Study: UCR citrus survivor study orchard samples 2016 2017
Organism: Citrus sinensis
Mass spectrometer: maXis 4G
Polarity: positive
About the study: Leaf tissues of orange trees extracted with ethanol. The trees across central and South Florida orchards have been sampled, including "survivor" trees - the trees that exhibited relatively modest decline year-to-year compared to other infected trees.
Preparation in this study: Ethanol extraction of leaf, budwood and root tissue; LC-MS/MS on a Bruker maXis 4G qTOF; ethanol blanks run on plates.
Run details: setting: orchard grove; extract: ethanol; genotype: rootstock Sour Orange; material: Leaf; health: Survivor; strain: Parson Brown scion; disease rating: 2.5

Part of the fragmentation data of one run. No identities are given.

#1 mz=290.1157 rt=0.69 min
110.060 ... 3, 141.010 ... 6, 142.020 ... 8, 142.086 ... 4, 143.023 ... 7, 146.081 ... 8, 168.044 ... 6, 185.061 ... 5, 186.055 ... 4, 188.085 ... 4, 200.084 ... 100, 201.090 ... 12, 202.102 ... 3, 203.052 ... 4, 214.066 ... 4, 218.080 ... 3, 230.042 ... 4, 232.075 ... 4, 244.074 ... 13, 245.077 ... 5, 246.121 ... 7, 246.165 ... 4, 247.121 ... 3, 251.069 ... 3, 263.069 ... 3, 264.910 ... 6, 274.087 ... 30, 290.114 ... 85

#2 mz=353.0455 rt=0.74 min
121.026 ... 8, 122.028 ... 4, 128.070 ... 4, 143.006 ... 16, 145.045 ... 7, 149.036 ... 4, 160.077 ... 7, 176.958 ... 3, 186.869 ... 5, 187.995 ... 4, 190.058 ... 4, 216.098 ... 4, 233.022 ... 6, 234.042 ... 4, 241.026 ... 3, 245.031 ... 3, 276.933 ... 5, 277.918 ... 4, 289.025 ... 3, 291.017 ... 4, 293.037 ... 4, 314.100 ... 4, 318.075 ... 3, 322.140 ... 4, 348.927 ... 3, 351.141 ... 6, 351.210 ... 3, 353.046 ... 100

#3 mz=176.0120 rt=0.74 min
84.961 ... 45, 106.990 ... 64, 116.069 ... 95, 116.935 ... 60, 131.087 ... 69, 133.975 ... 60, 135.115 ... 67, 156.963 ... 90, 157.007 ... 52, 157.106 ... 45, 158.965 ... 95, 163.031 ... 52, 168.967 ... 100, 169.013 ... 45, 170.004 ... 57, 176.016 ... 88

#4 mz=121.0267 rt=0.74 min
96.996 ... 22, 104.007 ... 6, 110.021 ... 10, 111.043 ... 6, 115.008 ... 6, 118.005 ... 5, 118.049 ... 6, 121.027 ... 100

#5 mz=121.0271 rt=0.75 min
78.981 ... 5, 103.053 ... 17, 110.016 ... 8, 118.026 ... 3, 121.026 ... 100

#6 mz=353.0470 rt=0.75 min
121.029 ... 7, 137.058 ... 5, 143.054 ... 6, 148.077 ... 12, 171.060 ... 5, 175.033 ... 6, 183.062 ... 5, 191.049 ... 5, 193.047 ... 6, 201.042 ... 6, 205.036 ... 6, 209.091 ... 8, 233.015 ... 7, 236.931 ... 5, 237.020 ... 6, 241.972 ... 5, 258.832 ... 10, 260.966 ... 8, 266.984 ... 6, 275.083 ... 6, 291.079 ... 6, 308.969 ... 7, 331.065 ... 5, 332.025 ... 5, 332.988 ... 5, 344.080 ... 7, 344.935 ... 5, 353.047 ... 100

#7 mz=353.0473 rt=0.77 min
85.027 ... 8, 97.026 ... 13, 113.058 ... 7, 143.007 ... 10, 164.110 ... 6, 164.912 ... 7, 166.049 ... 8, 166.086 ... 9, 181.038 ... 8, 190.051 ... 8, 202.976 ... 7, 207.052 ... 11, 221.036 ... 7, 224.834 ... 10, 233.025 ... 17, 242.806 ... 10, 251.049 ... 8, 254.070 ... 9, 278.991 ... 7, 309.156 ... 8, 310.004 ... 8, 310.935 ... 12, 330.911 ... 8, 335.037 ... 8, 335.065 ... 8, 345.088 ... 9, 346.047 ... 13, 353.047 ... 100

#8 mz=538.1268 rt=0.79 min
120.079 ... 13, 130.046 ... 9, 131.996 ... 7, 151.044 ... 5, 166.083 ... 5, 179.042 ... 8, 190.015 ... 4, 199.074 ... 10, 216.034 ... 9, 231.042 ... 66, 232.044 ... 6, 251.083 ... 5, 263.016 ... 15, 265.028 ... 9, 281.064 ... 8, 289.034 ... 24, 306.057 ... 36, 307.064 ... 10, 308.086 ... 7, 320.012 ... 6, 332.073 ... 5, 334.053 ... 24, 335.054 ... 10, 401.368 ... 5, 409.086 ... 41, 412.883 ... 5, 518.964 ... 5, 538.124 ... 100

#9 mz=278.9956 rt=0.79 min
104.961 ... 11, 113.071 ... 10, 120.079 ... 18, 133.022 ... 15, 137.096 ... 11, 140.029 ... 15, 148.101 ... 14, 150.055 ... 13, 170.960 ... 11, 173.060 ... 7, 186.123 ... 8, 189.117 ... 8, 196.084 ... 9, 198.956 ... 12, 201.920 ... 10, 210.049 ... 8, 216.010 ... 9, 223.000 ... 14, 226.953 ... 8, 233.886 ... 12, 236.090 ... 9, 260.911 ... 12, 262.081 ... 9, 263.902 ... 9, 268.932 ... 10, 271.927 ... 14, 277.132 ... 14, 278.995 ... 100

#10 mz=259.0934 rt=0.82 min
86.090 ... 4, 116.069 ... 49, 128.058 ... 6, 129.101 ... 5, 177.028 ... 6, 177.054 ... 5, 178.033 ... 5, 178.921 ... 7, 189.053 ... 6, 191.070 ... 7, 198.021 ... 5, 198.918 ... 4, 202.022 ... 10, 202.140 ... 7, 205.049 ... 13, 213.057 ... 5, 214.026 ... 4, 226.941 ... 8, 229.050 ... 18, 231.092 ... 5, 234.946 ... 7, 236.951 ... 8, 241.083 ... 5, 243.104 ... 7, 244.077 ... 11, 250.149 ... 6, 252.951 ... 16, 259.095 ... 100

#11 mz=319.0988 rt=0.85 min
85.027 ... 15, 123.079 ... 10, 130.051 ... 10, 142.999 ... 16, 157.138 ... 23, 160.056 ... 9, 167.036 ... 9, 179.030 ... 13, 193.052 ... 10, 197.083 ... 15, 197.113 ... 16, 200.983 ... 12, 203.037 ... 10, 214.087 ... 10, 227.062 ... 16, 228.054 ... 9, 232.913 ... 16, 247.030 ... 12, 253.052 ... 10, 259.096 ... 19, 271.051 ... 12, 273.079 ... 9, 281.081 ... 11, 291.000 ... 9, 291.915 ... 12, 307.049 ... 9, 316.915 ... 10, 319.097 ... 100

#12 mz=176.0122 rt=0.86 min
97.007 ... 23, 106.993 ... 100, 116.932 ... 42, 125.000 ... 67, 131.002 ... 30, 132.077 ... 39, 138.007 ... 53, 138.971 ... 51, 144.982 ... 46, 148.989 ... 77, 153.002 ... 42, 156.949 ... 39, 158.003 ... 86, 159.075 ... 81, 159.103 ... 84, 176.012 ... 46

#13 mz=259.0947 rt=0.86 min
85.031 ... 3, 116.067 ... 8, 117.062 ... 4, 128.069 ... 4, 163.962 ... 4, 169.032 ... 3, 171.083 ... 4, 172.974 ... 4, 189.039 ... 3, 197.087 ... 3, 199.090 ... 3, 201.052 ... 4, 216.031 ... 4, 221.028 ... 6, 222.067 ... 6, 226.060 ... 3, 227.072 ... 16, 229.045 ... 14, 234.954 ... 6, 236.883 ... 3, 236.944 ... 3, 238.052 ... 4, 240.132 ... 3, 241.081 ... 4, 241.127 ... 3, 244.072 ... 4, 252.958 ... 11, 259.098 ... 100

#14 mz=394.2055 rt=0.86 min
99.049 ... 3, 116.978 ... 3, 158.055 ... 3, 163.021 ... 5, 188.114 ... 3, 198.062 ... 3, 224.983 ... 6, 232.046 ... 4, 234.990 ... 4, 237.009 ... 3, 280.109 ... 4, 295.005 ... 4, 307.054 ... 5, 308.168 ... 49, 309.172 ... 11, 320.668 ... 3, 324.819 ... 3, 332.960 ... 4, 334.902 ... 4, 344.064 ... 3, 351.122 ... 3, 353.070 ... 3, 357.024 ... 7, 360.372 ... 3, 361.152 ... 3, 373.367 ... 4, 377.064 ... 4, 394.206 ... 100

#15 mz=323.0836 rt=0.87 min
123.053 ... 9, 125.055 ... 8, 128.050 ... 14, 130.050 ... 16, 142.080 ... 8, 145.048 ... 14, 146.059 ... 100, 156.052 ... 9, 158.059 ... 13, 159.090 ... 9, 168.060 ... 10, 172.035 ... 10, 172.975 ... 9, 173.072 ... 12, 180.072 ... 14, 198.039 ... 10, 202.053 ... 15, 214.111 ... 9, 214.903 ... 10, 219.056 ... 9, 245.048 ... 9, 259.073 ... 16, 269.134 ... 9, 269.907 ... 10, 279.086 ... 10, 287.067 ... 11, 305.080 ... 23, 311.029 ... 11

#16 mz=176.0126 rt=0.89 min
84.959 ... 44, 113.005 ... 69, 120.075 ... 51, 130.961 ... 56, 131.966 ... 64, 137.996 ... 72, 142.980 ... 51, 147.042 ... 33, 148.023 ... 44, 148.075 ... 67, 148.975 ... 100, 150.010 ... 69, 156.960 ... 79, 157.101 ... 46, 160.003 ... 62, 176.012 ... 77

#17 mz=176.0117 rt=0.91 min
100.017 ... 58, 116.973 ... 42, 121.102 ... 47, 125.002 ... 42, 128.971 ... 45, 135.973 ... 44, 138.950 ... 28, 141.094 ... 23, 156.962 ... 28, 157.077 ... 36, 158.000 ... 100, 158.056 ... 38, 158.093 ... 31, 158.958 ... 44, 160.004 ... 28, 166.968 ... 42, 171.089 ... 69

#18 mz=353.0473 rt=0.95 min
114.061 ... 5, 115.049 ... 5, 121.030 ... 10, 134.065 ... 6, 137.053 ... 5, 143.976 ... 5, 148.043 ... 9, 170.064 ... 6, 187.017 ... 7, 190.143 ... 6, 196.089 ... 6, 199.026 ... 5, 216.976 ... 4, 221.065 ... 5, 230.061 ... 5, 233.016 ... 8, 235.029 ... 5, 235.062 ... 6, 247.062 ... 7, 294.988 ... 6, 298.107 ... 4, 317.062 ... 6, 318.716 ... 5, 321.746 ... 6, 337.078 ... 6, 346.106 ... 5, 351.111 ... 8, 353.046 ... 100

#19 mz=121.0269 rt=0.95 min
96.997 ... 11, 99.019 ... 10, 105.013 ... 17, 121.029 ... 100

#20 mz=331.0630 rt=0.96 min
85.028 ... 6, 111.003 ... 7, 117.987 ... 4, 121.028 ... 100, 149.053 ... 15, 151.052 ... 5, 158.912 ... 5, 170.027 ... 4, 175.031 ... 4, 185.118 ... 4, 201.074 ... 6, 213.020 ... 6, 223.037 ... 5, 226.898 ... 4, 235.953 ... 6, 241.075 ... 5, 247.097 ... 4, 254.039 ... 6, 279.073 ... 5, 288.076 ... 6, 293.100 ... 6, 297.018 ... 6, 308.671 ... 6, 310.943 ... 4, 314.938 ... 6, 321.059 ... 8, 328.076 ... 5, 329.074 ... 4

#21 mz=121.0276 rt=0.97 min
84.958 ... 5, 96.993 ... 15, 110.015 ... 10, 111.145 ... 7, 115.003 ... 20, 121.027 ... 100

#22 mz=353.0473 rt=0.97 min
121.023 ... 27, 135.055 ... 11, 141.087 ... 13, 164.117 ... 11, 173.026 ... 14, 173.081 ... 23, 191.991 ... 13, 204.881 ... 10, 207.900 ... 11, 210.086 ... 12, 210.965 ... 11, 224.023 ... 10, 231.020 ... 10, 237.136 ... 13, 239.014 ... 13, 245.971 ... 14, 257.064 ... 11, 260.856 ... 11, 268.936 ... 10, 305.037 ... 15, 309.702 ... 12, 313.094 ... 12, 329.941 ... 10, 334.994 ... 17, 337.991 ... 12, 341.089 ... 10, 351.102 ... 14, 353.047 ... 100

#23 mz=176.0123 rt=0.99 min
106.991 ... 97, 111.005 ... 38, 113.964 ... 65, 115.025 ... 47, 118.973 ... 41, 120.082 ... 65, 138.965 ... 100, 140.956 ... 65, 156.962 ... 53, 157.015 ... 91, 157.964 ... 41, 158.999 ... 53, 166.982 ... 47, 174.016 ... 91

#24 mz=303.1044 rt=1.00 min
115.000 ... 6, 127.045 ... 6, 136.082 ... 9, 150.053 ... 5, 177.013 ... 6, 198.023 ... 6, 201.074 ... 5, 212.099 ... 6, 214.054 ... 7, 225.074 ... 6, 234.053 ... 12, 259.094 ... 18, 261.911 ... 7, 263.904 ... 5, 266.077 ... 8, 269.066 ... 7, 270.953 ... 8, 275.003 ... 6, 276.029 ... 7, 280.964 ... 5, 282.007 ... 6, 282.969 ... 5, 290.004 ... 7, 292.009 ... 7, 293.124 ... 7, 293.902 ... 5, 301.125 ... 28, 303.105 ... 100

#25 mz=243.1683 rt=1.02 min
107.046 ... 6, 123.043 ... 7, 128.107 ... 8, 155.116 ... 4, 158.983 ... 10, 160.052 ... 5, 167.969 ... 9, 176.045 ... 4, 187.040 ... 5, 188.032 ... 6, 189.023 ... 7, 189.055 ... 7, 191.004 ... 7, 196.919 ... 6, 197.063 ... 8, 197.166 ... 43, 198.066 ... 5, 198.171 ... 7, 199.164 ... 5, 201.054 ... 7, 201.110 ... 7, 210.072 ... 6, 212.064 ... 6, 230.927 ... 7, 231.070 ... 6, 232.937 ... 6, 235.025 ... 6, 243.169 ... 100

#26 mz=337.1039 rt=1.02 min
130.051 ... 9, 134.064 ... 9, 148.094 ... 15, 152.982 ... 7, 176.059 ... 8, 187.076 ... 7, 194.994 ... 18, 195.110 ... 9, 219.017 ... 11, 222.071 ... 10, 232.956 ... 9, 237.031 ... 7, 251.066 ... 16, 263.088 ... 7, 265.020 ... 9, 266.025 ... 8, 266.090 ... 11, 272.249 ... 9, 276.869 ... 8, 289.018 ... 12, 297.057 ... 7, 301.150 ... 7, 304.827 ... 6, 310.972 ... 8, 314.881 ... 8, 318.113 ... 11, 323.107 ... 10, 337.108 ... 100

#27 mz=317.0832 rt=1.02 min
105.025 ... 10, 125.066 ... 10, 149.062 ... 23, 151.059 ... 11, 155.116 ... 11, 161.095 ... 8, 172.021 ... 15, 172.944 ... 10, 195.058 ... 7, 200.072 ... 12, 200.140 ... 8, 213.005 ... 8, 213.957 ... 8, 221.084 ... 8, 236.026 ... 11, 238.053 ... 9, 246.038 ... 14, 273.886 ... 9, 278.903 ... 9, 280.018 ... 11, 288.033 ... 9, 289.999 ... 10, 296.913 ... 11, 296.994 ... 12, 299.079 ... 23, 314.938 ... 10, 315.109 ... 13, 317.080 ... 100

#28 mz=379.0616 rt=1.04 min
116.071 ... 5, 121.028 ... 5, 145.047 ... 5, 147.042 ... 33, 148.045 ... 13, 158.998 ... 5, 169.026 ... 17, 179.128 ... 5, 181.085 ... 5, 184.106 ... 5, 202.125 ... 5, 213.024 ... 6, 220.117 ... 15, 233.025 ... 46, 234.076 ... 7, 245.083 ... 5, 266.116 ... 9, 271.006 ... 7, 274.953 ... 7, 293.027 ... 6, 302.850 ... 6, 338.998 ... 7, 339.063 ... 9, 356.050 ... 6, 361.051 ... 10, 362.024 ... 5, 377.115 ... 5, 379.064 ... 100

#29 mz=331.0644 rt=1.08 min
85.025 ... 8, 105.035 ... 12, 120.038 ... 14, 121.027 ... 100, 122.028 ... 7, 130.050 ... 15, 137.024 ... 6, 147.077 ... 6, 149.058 ... 26, 155.034 ... 27, 158.074 ... 7, 168.071 ... 7, 197.131 ... 7, 206.093 ... 6, 211.028 ... 6, 213.044 ... 6, 246.079 ... 6, 251.085 ... 8, 257.148 ... 6, 267.967 ... 6, 277.014 ... 7, 295.077 ... 6, 303.044 ... 6, 303.065 ... 6, 312.151 ... 6, 314.171 ... 6, 315.118 ... 6, 329.089 ... 10

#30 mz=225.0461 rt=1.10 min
85.030 ... 10, 98.975 ... 8, 116.983 ... 6, 117.048 ... 6, 121.027 ... 18, 123.024 ... 6, 128.047 ... 7, 137.027 ... 10, 139.088 ... 14, 140.001 ... 7, 146.031 ... 8, 146.058 ... 100, 146.997 ... 7, 158.998 ... 32, 159.966 ... 6, 163.026 ... 6, 172.040 ... 20, 176.034 ... 11, 177.009 ... 19, 184.022 ... 6, 195.017 ... 6, 198.142 ... 7, 202.021 ... 7, 203.998 ... 17, 209.087 ... 11, 214.037 ... 16, 220.029 ... 23, 222.012 ... 8

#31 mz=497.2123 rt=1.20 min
98.031 ... 1, 128.047 ... 3, 145.050 ... 2, 146.059 ... 34, 146.116 ... 2, 147.047 ... 1, 147.063 ... 4, 148.077 ... 2, 158.998 ... 1, 175.080 ... 2, 190.049 ... 5, 246.169 ... 2, 272.152 ... 3, 290.158 ... 4, 301.055 ... 1, 306.154 ... 2, 308.170 ... 14, 309.175 ... 3, 312.060 ... 2, 321.032 ... 1, 345.062 ... 1, 353.098 ... 2, 367.079 ... 1, 405.069 ... 2, 480.133 ... 1, 494.196 ... 2, 495.231 ... 2, 497.211 ... 100

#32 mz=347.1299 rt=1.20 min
107.047 ... 5, 120.066 ... 4, 121.029 ... 7, 141.093 ... 5, 143.020 ... 4, 143.116 ... 11, 147.050 ... 8, 169.051 ... 8, 171.112 ... 13, 175.109 ... 9, 183.064 ... 9, 203.019 ... 4, 212.037 ... 4, 217.086 ... 5, 225.074 ... 38, 225.172 ... 4, 230.129 ... 5, 231.030 ... 6, 243.017 ... 7, 246.001 ... 7, 251.005 ... 5, 261.027 ... 7, 263.070 ... 5, 279.032 ... 5, 285.129 ... 11, 345.155 ... 4, 345.234 ... 5, 347.129 ... 100

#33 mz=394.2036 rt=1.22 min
85.027 ... 10, 128.105 ... 8, 144.034 ... 2, 144.074 ... 2, 146.115 ... 5, 147.042 ... 2, 148.041 ... 2, 171.066 ... 12, 172.065 ... 2, 175.063 ... 3, 187.074 ... 2, 234.074 ... 35, 235.076 ... 3, 246.080 ... 2, 248.147 ... 6, 249.150 ... 3, 272.151 ... 4, 275.065 ... 2, 288.093 ... 2, 290.158 ... 17, 291.160 ... 2, 292.084 ... 3, 308.168 ... 77, 309.171 ... 15, 316.078 ... 2, 392.044 ... 2, 392.091 ... 3, 394.204 ... 100

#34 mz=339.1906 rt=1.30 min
119.046 ... 3, 130.061 ... 3, 132.079 ... 3, 142.044 ... 3, 143.071 ... 4, 144.079 ... 11, 146.059 ... 37, 147.042 ... 15, 148.048 ... 4, 159.094 ... 5, 160.073 ... 3, 171.068 ... 3, 176.075 ... 8, 188.016 ... 3, 188.068 ... 87, 189.073 ... 7, 204.951 ... 3, 205.017 ... 3, 205.095 ... 100, 206.098 ... 7, 210.007 ... 9, 298.051 ... 3, 319.037 ... 4, 322.025 ... 3, 333.110 ... 4, 335.135 ... 4, 337.053 ... 58, 337.098 ... 5

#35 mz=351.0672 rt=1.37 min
91.050 ... 5, 112.014 ... 3, 126.023 ... 3, 140.020 ... 3, 140.049 ... 3, 147.044 ... 8, 151.057 ... 3, 163.079 ... 3, 174.051 ... 4, 176.987 ... 3, 188.069 ... 3, 197.109 ... 3, 207.109 ... 3, 219.015 ... 3, 237.178 ... 3, 248.046 ... 3, 255.077 ... 3, 317.120 ... 4, 323.042 ... 6, 324.043 ... 3, 326.186 ... 4, 330.087 ... 4, 331.057 ... 10, 332.061 ... 3, 333.025 ... 3, 333.137 ... 3, 349.134 ... 12, 351.067 ... 100

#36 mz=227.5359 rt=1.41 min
85.026 ... 48, 99.045 ... 33, 100.940 ... 43, 119.045 ... 37, 122.090 ... 33, 126.046 ... 37, 141.099 ... 39, 152.957 ... 31, 155.084 ... 40, 156.971 ... 33, 168.088 ... 39, 173.094 ... 28, 175.035 ... 30, 178.960 ... 31, 181.044 ... 31, 181.064 ... 63, 183.076 ... 37, 184.968 ... 100, 186.106 ... 51, 187.039 ... 64, 195.058 ... 34, 196.912 ... 28, 204.114 ... 42, 209.071 ... 42, 209.986 ... 46, 218.038 ... 34, 224.057 ... 30, 226.000 ... 33

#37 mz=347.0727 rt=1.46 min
99.937 ... 9, 134.055 ... 9, 135.043 ... 100, 136.046 ... 28, 137.044 ... 10, 143.002 ... 11, 145.043 ... 8, 150.072 ... 10, 151.038 ... 9, 162.033 ... 8, 165.049 ... 9, 165.129 ... 9, 202.128 ... 12, 211.116 ... 8, 230.024 ... 11, 231.037 ... 9, 233.107 ... 8, 250.125 ... 8, 257.028 ... 9, 265.047 ... 10, 271.069 ... 9, 275.976 ... 10, 276.042 ... 13, 288.087 ... 9, 290.998 ... 10, 301.057 ... 10, 325.192 ... 11, 347.074 ... 69

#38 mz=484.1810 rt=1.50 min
100.094 ... 4, 106.040 ... 5, 177.053 ... 6, 182.066 ... 4, 189.076 ... 5, 190.086 ... 46, 191.082 ... 4, 234.114 ... 17, 236.125 ... 4, 237.035 ... 4, 239.063 ... 6, 253.050 ... 4, 272.038 ... 4, 285.078 ... 5, 295.093 ... 6, 311.122 ... 4, 351.194 ... 4, 352.139 ... 100, 353.134 ... 15, 413.113 ... 4, 422.133 ... 6, 423.231 ... 4, 446.188 ... 4, 460.151 ... 4, 464.232 ... 5, 466.194 ... 4, 482.167 ... 24, 484.180 ... 56

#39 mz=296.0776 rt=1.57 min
97.024 ... 3, 105.034 ... 18, 109.027 ... 3, 112.988 ... 5, 120.042 ... 3, 140.982 ... 3, 146.995 ... 4, 161.012 ... 6, 162.052 ... 3, 163.038 ... 100, 164.042 ... 10, 191.028 ... 6, 200.032 ... 6, 201.005 ... 4, 203.022 ... 6, 212.034 ... 3, 219.017 ... 9, 237.024 ... 12, 255.044 ... 5, 261.001 ... 3, 264.054 ... 9, 265.829 ... 3, 273.061 ... 90, 274.065 ... 7, 282.060 ... 4, 285.072 ... 4, 291.036 ... 9, 294.149 ... 4

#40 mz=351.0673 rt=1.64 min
91.053 ... 5, 94.042 ... 2, 107.048 ... 3, 127.037 ... 6, 128.059 ... 2, 131.083 ... 4, 147.041 ... 3, 159.104 ... 2, 164.012 ... 3, 171.068 ... 3, 171.100 ... 3, 177.114 ... 5, 207.049 ... 2, 215.018 ... 3, 248.093 ... 2, 276.049 ... 5, 289.049 ... 5, 290.072 ... 3, 296.055 ... 3, 311.083 ... 2, 313.194 ... 3, 331.076 ... 5, 333.072 ... 2, 335.067 ... 3, 341.967 ... 3, 349.056 ... 4, 349.151 ... 3, 351.067 ... 100

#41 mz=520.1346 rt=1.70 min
85.028 ... 3, 129.052 ... 5, 161.133 ... 3, 178.023 ... 6, 193.003 ... 2, 193.048 ... 100, 193.093 ... 2, 194.054 ... 10, 195.051 ... 2, 207.061 ... 4, 209.046 ... 6, 215.031 ... 7, 233.040 ... 3, 251.993 ... 2, 331.100 ... 15, 355.061 ... 4, 355.101 ... 34, 356.106 ... 11, 357.104 ... 3, 371.109 ... 2, 377.083 ... 3, 455.183 ... 3, 498.505 ... 3, 501.157 ... 9, 502.163 ... 5, 518.113 ... 2, 518.223 ... 3, 520.138 ... 40

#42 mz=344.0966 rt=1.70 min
84.075 ... 8, 116.041 ... 13, 121.057 ... 8, 125.048 ... 11, 130.073 ... 8, 131.075 ... 9, 134.060 ... 100, 147.040 ... 19, 167.069 ... 14, 170.060 ... 8, 174.992 ... 8, 178.032 ... 8, 182.118 ... 8, 199.097 ... 9, 215.113 ... 9, 225.013 ... 8, 225.033 ... 8, 230.045 ... 13, 237.028 ... 8, 281.096 ... 10, 284.076 ... 10, 309.043 ... 8, 311.083 ... 11, 324.132 ... 9, 326.091 ... 20, 327.200 ... 8, 342.159 ... 16, 344.099 ... 43

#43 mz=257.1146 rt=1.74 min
81.035 ... 11, 87.043 ... 11, 103.031 ... 10, 121.064 ... 61, 122.061 ... 8, 131.048 ... 9, 132.096 ... 10, 143.024 ... 8, 144.081 ... 9, 150.024 ... 10, 159.068 ... 8, 171.111 ... 10, 173.091 ... 12, 182.991 ... 8, 183.088 ... 9, 192.039 ... 8, 195.104 ... 10, 200.073 ... 38, 201.073 ... 16, 203.078 ... 8, 203.177 ... 11, 218.081 ... 38, 226.054 ... 12, 229.047 ... 11, 234.950 ... 8, 237.084 ... 10, 245.109 ... 9, 257.112 ... 100

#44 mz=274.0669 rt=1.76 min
121.031 ... 9, 124.085 ... 6, 133.060 ... 9, 145.101 ... 6, 147.041 ... 6, 161.012 ... 8, 168.008 ... 10, 171.071 ... 7, 183.025 ... 8, 195.133 ... 6, 201.048 ... 6, 203.179 ... 9, 206.048 ... 7, 226.046 ... 9, 228.064 ... 7, 228.086 ... 7, 229.086 ... 25, 231.039 ... 8, 231.058 ... 7, 232.042 ... 7, 234.951 ... 14, 243.087 ... 10, 250.012 ... 6, 251.077 ... 12, 252.051 ... 15, 258.158 ... 6, 266.097 ... 8, 274.069 ... 100

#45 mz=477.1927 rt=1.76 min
121.062 ... 4, 127.040 ... 4, 132.097 ... 4, 145.043 ... 5, 146.060 ... 6, 151.036 ... 4, 176.068 ... 7, 185.054 ... 4, 185.097 ... 3, 207.056 ... 4, 214.094 ... 4, 227.068 ... 4, 229.083 ... 4, 231.097 ... 4, 235.037 ... 4, 239.078 ... 4, 243.127 ... 4, 281.100 ... 4, 295.081 ... 3, 315.148 ... 7, 347.086 ... 4, 430.171 ... 3, 454.077 ... 5, 462.146 ... 4, 474.158 ... 7, 474.195 ... 7, 475.166 ... 8, 477.194 ... 100

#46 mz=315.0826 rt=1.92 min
82.038 ... 3, 106.033 ... 3, 117.049 ... 3, 135.114 ... 2, 137.100 ... 2, 142.964 ... 3, 147.118 ... 3, 149.058 ... 14, 153.088 ... 3, 156.099 ... 3, 158.996 ... 3, 183.142 ... 3, 201.023 ... 3, 201.128 ... 3, 213.045 ... 4, 215.101 ... 4, 227.035 ... 10, 227.066 ... 3, 235.085 ... 3, 241.035 ... 3, 253.116 ... 3, 265.057 ... 4, 270.011 ... 3, 286.062 ... 3, 293.058 ... 3, 296.130 ... 3, 303.070 ... 4, 315.082 ... 100

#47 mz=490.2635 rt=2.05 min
85.029 ... 6, 86.058 ... 13, 97.026 ... 5, 121.064 ... 6, 127.038 ... 7, 128.067 ... 6, 135.044 ... 5, 145.047 ... 5, 177.055 ... 6, 179.032 ... 6, 181.085 ... 13, 183.069 ... 6, 206.099 ... 6, 207.140 ... 7, 225.150 ... 5, 226.063 ... 5, 230.101 ... 16, 248.109 ... 24, 267.125 ... 6, 367.103 ... 8, 370.151 ... 5, 422.385 ... 5, 444.193 ... 25, 455.191 ... 5, 488.189 ... 7, 488.229 ... 5, 488.734 ... 5, 490.266 ... 100

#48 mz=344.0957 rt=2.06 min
91.053 ... 3, 116.049 ... 8, 134.059 ... 100, 135.047 ... 6, 135.060 ... 8, 180.040 ... 2, 180.066 ... 23, 344.096 ... 26

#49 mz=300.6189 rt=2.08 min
121.026 ... 9, 144.978 ... 10, 173.086 ... 7, 175.061 ... 8, 175.151 ... 11, 184.067 ... 7, 191.089 ... 8, 193.050 ... 8, 194.041 ... 7, 195.082 ... 6, 200.039 ... 7, 200.199 ... 6, 201.008 ... 9, 214.080 ... 6, 223.088 ... 6, 227.029 ... 14, 231.098 ... 8, 234.110 ... 14, 235.118 ... 10, 237.031 ... 6, 249.032 ... 7, 272.128 ... 8, 280.108 ... 34, 281.114 ... 16, 283.121 ... 16, 288.101 ... 11, 289.112 ... 100, 299.086 ... 46

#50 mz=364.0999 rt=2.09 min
129.075 ... 6, 131.083 ... 6, 132.013 ... 5, 133.058 ... 6, 136.037 ... 6, 152.074 ... 6, 164.012 ... 6, 165.091 ... 6, 175.145 ... 7, 199.089 ... 6, 201.015 ... 6, 211.033 ... 9, 228.066 ... 7, 231.108 ... 6, 247.133 ... 6, 269.118 ... 5, 288.113 ... 7, 289.060 ... 6, 289.106 ... 6, 290.068 ... 7, 300.138 ... 6, 313.048 ... 8, 322.908 ... 6, 334.198 ... 6, 356.069 ... 8, 362.150 ... 8, 362.205 ... 10, 364.098 ... 100

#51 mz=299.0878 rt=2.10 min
111.041 ... 6, 119.083 ... 6, 123.079 ... 9, 125.902 ... 9, 137.021 ... 6, 152.987 ... 7, 153.054 ... 7, 154.175 ... 10, 159.041 ... 8, 173.081 ... 8, 190.086 ... 8, 200.067 ... 14, 201.048 ... 6, 202.004 ... 6, 213.082 ... 6, 218.084 ... 10, 219.020 ... 8, 227.029 ... 7, 234.113 ... 9, 271.041 ... 12, 273.024 ... 6, 278.086 ... 7, 280.108 ... 14, 281.113 ... 6, 288.099 ... 14, 289.108 ... 21, 291.041 ... 8, 299.088 ... 100
